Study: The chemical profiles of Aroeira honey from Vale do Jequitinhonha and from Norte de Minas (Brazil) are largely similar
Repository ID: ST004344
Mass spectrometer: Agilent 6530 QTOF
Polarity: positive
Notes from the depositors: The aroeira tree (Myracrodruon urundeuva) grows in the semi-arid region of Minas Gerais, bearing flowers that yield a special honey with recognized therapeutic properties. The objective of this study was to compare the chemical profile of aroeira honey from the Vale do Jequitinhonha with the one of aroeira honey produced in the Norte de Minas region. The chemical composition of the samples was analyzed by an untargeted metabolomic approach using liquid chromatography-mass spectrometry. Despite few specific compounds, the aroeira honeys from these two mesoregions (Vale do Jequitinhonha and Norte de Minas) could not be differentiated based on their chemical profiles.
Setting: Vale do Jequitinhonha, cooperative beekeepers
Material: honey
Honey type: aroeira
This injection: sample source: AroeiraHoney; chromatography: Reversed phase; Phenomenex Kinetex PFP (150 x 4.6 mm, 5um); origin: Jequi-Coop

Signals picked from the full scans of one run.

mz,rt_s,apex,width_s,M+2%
371.168,530,1.6e4,5,-
302.145,531,6.9e3,21,-
425.149,531,6.3e3,3,-
102.005,532,9.7e3,5,-
170.031,532,7.9e3,5,-
144.996,532,6.8e3,6,-
567.119,532,5.9e3,3,-
300.978,532,4.4e3,5,-
208.990,532,4.1e3,6,-
137.060,532,9.9e4,5,-
109.065,532,5.5e4,6,-
165.055,532,5.2e4,5,2
585.128,532,2.1e4,3,9
249.008,532,2.0e4,6,-
385.060,532,1.8e4,4,6
187.037,532,1.4e4,4,-
227.030,532,1.3e4,5,-
221.012,532,1.1e4,6,-
233.030,532,8.3e3,6,23
184.028,532,7.8e3,5,-
159.042,532,4.3e3,4,-
188.986,533,7.7e3,6,-
132.081,534,2.5e4,4,-
289.126,534,1.6e4,5,-
285.124,534,4.4e3,4,-
144.081,535,7.1e4,4,-
303.135,535,2.8e4,4,-
293.100,536,4.1e3,4,-
349.184,537,2.3e4,4,4
146.060,539,3.8e5,5,1
211.131,540,2.8e4,4,2
273.102,540,5.9e3,5,-
227.126,540,1.2e4,5,-
130.159,542,5.0e4,14,-
333.144,542,6.3e3,5,-
299.103,544,4.6e3,4,-
107.074,544,4.3e3,33,-
303.135,546,3.0e4,4,-
373.184,550,1.9e4,4,5
244.097,550,6.8e3,5,-
227.126,550,1.7e4,4,-
211.131,551,1.3e5,4,1
273.102,551,3.0e4,4,4
461.242,551,2.1e4,4,6
135.117,551,1.4e4,4,-
263.073,551,9.1e3,4,33
451.214,552,5.9e4,3,34
435.237,552,1.7e4,4,46
153.128,552,1.3e4,5,-
257.124,552,9.5e3,4,26
209.085,552,7.9e3,3,19
513.213,552,6.9e3,3,10
190.112,552,6.9e3,3,-
107.084,552,6.5e3,4,-
127.007,552,5.3e3,3,-
325.073,552,5.1e3,4,-
467.189,552,5.1e3,3,-
445.265,552,4.7e3,4,29
247.095,552,4.1e3,5,50
195.157,553,8.2e3,5,-
229.098,554,7.8e3,3,-
225.111,555,1.7e4,4,-
285.124,556,4.3e3,4,-
209.115,558,1.6e4,4,-
215.082,558,7.4e3,4,-
144.081,561,1.2e4,4,-
215.125,561,4.9e3,20,-
135.044,563,5.5e4,5,-
225.014,563,8.1e3,5,-
218.996,563,6.2e3,4,-
194.975,563,4.9e3,4,-
107.049,563,4.0e3,5,-
359.132,563,4.5e3,4,-
393.210,565,1.6e4,4,5
273.123,565,5.7e3,6,-
323.111,567,7.4e3,4,-
333.152,568,2.0e4,4,5
273.095,568,1.0e4,6,-
287.140,568,8.7e3,4,-
409.184,570,6.2e3,4,-
272.092,570,1.4e4,4,-
121.058,571,8.4e3,5,-
323.110,574,4.1e3,5,-
144.044,575,1.7e4,5,-
190.050,575,1.0e4,5,-
457.197,576,6.3e3,11,-
144.081,577,3.3e4,4,-
146.060,577,7.8e3,5,-
144.175,579,2.7e4,11,-
289.163,579,4.3e3,8,-
121.062,580,1.4e4,4,-
283.108,580,1.1e4,39,-
171.091,581,1.0e4,5,-
199.087,581,9.9e3,4,-
131.930,581,4.0e3,253,-
309.124,582,1.1e4,4,-
181.077,582,6.0e3,4,-
169.076,583,1.4e5,4,-
121.051,585,8.1e3,4,-
437.236,588,1.4e4,4,6
